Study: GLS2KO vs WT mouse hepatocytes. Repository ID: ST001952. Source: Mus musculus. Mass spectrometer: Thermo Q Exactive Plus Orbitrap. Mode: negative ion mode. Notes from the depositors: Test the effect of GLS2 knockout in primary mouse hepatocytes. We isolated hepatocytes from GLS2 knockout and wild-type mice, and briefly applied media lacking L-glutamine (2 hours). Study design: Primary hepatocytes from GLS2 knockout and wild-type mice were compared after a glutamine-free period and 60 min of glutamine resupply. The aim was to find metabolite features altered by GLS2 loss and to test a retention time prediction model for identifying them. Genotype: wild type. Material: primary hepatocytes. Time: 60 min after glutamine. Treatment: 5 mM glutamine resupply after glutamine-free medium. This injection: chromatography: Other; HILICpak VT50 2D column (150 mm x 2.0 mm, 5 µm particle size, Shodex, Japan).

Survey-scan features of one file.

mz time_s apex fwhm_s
91.0039 2246 1.2e5 65
172.9584 2248 5.5e4 10
172.9584 2266 5.5e4 22
172.9583 2284 5.1e4 12
127.0513 2302 5.3e4 8
172.9584 2304 5.5e4 28
91.0039 2320 1.2e5 45
172.9584 2330 5.4e4 7
126.7591 2332 3.9e4 15
172.9584 2338 5.4e4 12
91.0039 2352 1.2e5 5
172.9584 2356 5.4e4 13
91.0039 2361 1.3e5 8
172.9584 2361 5.2e4 8
426.0237 2367 1.8e5 25
91.0039 2369 1.2e5 11
126.7591 2384 3.8e4 6
91.0039 2395 1.3e5 33
126.7591 2403 3.7e4 11
127.0513 2408 4.7e4 21
91.0039 2410 1.2e5 8
91.0039 2424 1.1e5 18
172.9584 2455 5.4e4 25
166.9755 2460 4.1e4 24
172.9584 2463 5.2e4 11
172.9584 2481 5.4e4 54
72.9933 2483 3.7e4 8
91.0039 2484 1.2e5 37
127.0513 2493 5.4e4 4
126.7590 2493 5.2e4 4
91.0039 2496 1.1e5 13
126.7596 2497 5.7e4 5
127.0515 2498 6.2e4 5
91.0039 2500 1.3e5 97
126.7591 2505 4.7e4 8
127.0512 2505 4.6e4 7
172.9584 2525 5.3e4 29
127.0513 2528 4.4e4 17
126.7590 2528 4.2e4 7
172.9584 2556 5.0e4 9
126.7590 2559 4.1e4 7
127.0513 2560 4.5e4 7
172.9584 2563 5.3e4 20
126.7591 2572 4.5e4 11
127.0512 2578 4.9e4 4
127.0513 2584 5.5e4 9
172.9584 2597 5.1e4 19
126.7591 2606 4.4e4 8
127.0512 2606 4.3e4 9
172.9584 2614 4.8e4 19
127.0513 2619 4.4e4 10
172.9584 2632 5.5e4 30
172.9584 2653 5.0e4 6
126.7590 2675 5.6e4 9
172.9584 2677 5.6e4 23
172.9584 2689 5.4e4 14
127.0512 2698 6.3e4 21
172.9584 2701 4.6e4 7
172.9584 2713 4.9e4 24
126.7590 2726 4.4e4 23
196.9111 2733 6.3e4 544
172.9584 2733 5.0e4 29
127.0512 2777 4.4e4 12
172.9584 2780 4.7e4 9
172.9584 2791 4.8e4 11
172.9584 2802 5.1e4 22
127.0512 2815 5.8e4 14
172.9583 2826 4.3e4 9
126.7591 2854 3.7e4 10
127.0512 2855 4.8e4 5
172.9584 2855 4.8e4 38
211.8832 2895 4.4e4 192
172.9584 2897 1.5e5 8
218.9640 2897 3.7e4 8
208.9352 2899 9.4e4 5
134.9758 2899 5.8e4 11
300.8713 2899 3.9e4 5
224.8041 2900 2.2e5 8
226.8020 2900 1.4e5 7
132.8681 2900 4.4e4 6
160.8425 2901 6.8e4 8
162.8396 2901 6.1e4 7
309.1717 2903 1.9e5 9
91.0039 2903 1.8e5 309
242.1768 2903 1.4e5 10
339.2342 2903 5.8e4 8
329.1536 2903 3.7e4 8
250.1455 2904 9.4e4 10
371.1449 2904 5.2e4 14
227.0931 2904 4.8e4 9
147.0667 2905 9.8e4 13
209.1553 2905 4.8e4 9
127.0766 2906 6.1e4 11
126.8848 2906 4.2e4 6
191.0203 2907 1.8e5 8
265.1087 2907 1.6e5 7
253.1451 2907 1.3e5 10
126.7602 2907 1.2e5 6
127.0151 2907 1.1e5 616
233.1553 2907 1.1e5 13
239.1295 2907 8.6e4 11
173.0824 2907 7.5e4 10
165.0197 2907 7.2e4 23
211.0982 2907 5.0e4 8
247.0618 2907 4.6e4 6
126.2138 2907 4.0e4 6
225.1502 2907 3.9e4 11
164.1086 2907 3.8e4 9
89.0247 2908 2.5e5 45
252.1009 2908 2.4e5 7
207.1032 2908 1.4e5 7
172.9109 2908 1.4e5 26
228.9947 2908 1.0e5 9
72.9933 2908 1.0e5 16
187.0981 2908 9.3e4 10
126.9251 2908 9.2e4 5
145.0510 2908 6.9e4 16
267.0879 2908 6.8e4 12
255.0880 2908 6.7e4 9
129.0196 2908 6.5e4 31
126.8854 2908 5.6e4 7
87.0090 2908 5.2e4 63
131.0353 2908 4.7e4 11
68.9959 2908 4.5e4 12
71.0140 2908 3.9e4 21
73.0297 2908 3.9e4 16
126.9519 2909 4.7e4 5
195.8114 2911 2.2e5 16
126.7590 2911 2.1e5 6
116.0356 2911 1.3e5 34
85.0046 2911 1.1e5 21
100.9339 2911 8.8e4 7
126.9257 2911 8.6e4 5
126.8860 2911 7.1e4 3
173.1187 2911 4.4e4 10
224.0934 2911 3.7e4 5
126.7599 2912 1.2e5 6
127.0523 2912 1.1e5 8
287.7472 2912 8.2e4 12
177.0926 2912 3.9e4 6
289.7443 2913 9.2e4 11
126.8851 2913 6.3e4 9
323.9725 2914 1.8e5 11
184.8641 2914 8.3e4 15
102.0199 2914 6.7e4 20
379.6835 2914 5.3e4 13
156.0670 2914 5.0e4 35
381.6806 2914 3.8e4 15
126.7592 2915 2.1e5 4
194.8929 2915 1.6e5 15
100.9339 2915 1.5e5 9
127.0151 2915 1.3e5 54
211.8832 2915 1.3e5 22
126.9250 2915 6.9e4 8
126.0312 2915 5.7e4 65
142.0512 2915 4.6e4 35
127.6022 2915 4.3e4 14
134.0494 2916 1.0e5 30
269.1400 2916 7.6e4 12
473.8671 2916 5.0e4 13
115.9210 2916 4.7e4 22
471.6192 2916 4.4e4 13
436.6505 2916 3.8e4 19
160.0619 2916 3.7e4 39
426.6950 2917 3.7e4 18
209.0824 2918 5.1e4 7
144.9237 2919 4.7e4 22
127.6027 2919 3.8e4 10
128.9598 2920 1.3e5 24
223.0981 2920 1.1e5 6
292.7739 2920 8.8e4 25
126.9515 2921 5.2e4 8
214.0515 2923 5.1e4 5
102.0199 2924 6.2e4 15
127.0515 2926 2.2e5 4
74.9425 2926 3.8e4 9
68.9959 2928 5.3e4 13
115.0040 2929 1.1e5 59
127.6022 2929 5.0e4 9
126.2137 2929 4.8e4 6
89.0247 2930 1.5e5 19
426.9696 2930 1.2e5 3
100.9339 2930 7.5e4 8
307.0169 2930 3.8e4 24
99.0505 2930 3.8e4 4
99.0498 2932 1.1e5 4
126.7598 2933 1.7e5 6
250.8409 2933 1.0e5 30
75.0755 2933 3.8e4 5
429.9034 2936 1.6e5 24
126.9250 2936 9.5e4 4
413.9448 2936 3.8e4 22
126.8853 2937 9.9e4 5
226.8309 2939 1.4e5 40
126.8853 2939 9.4e4 11
126.9254 2939 9.4e4 16
126.9518 2939 6.0e4 29
299.8761 2940 7.8e4 27
126.9246 2941 7.6e4 4
339.2012 2943 1.8e5 7
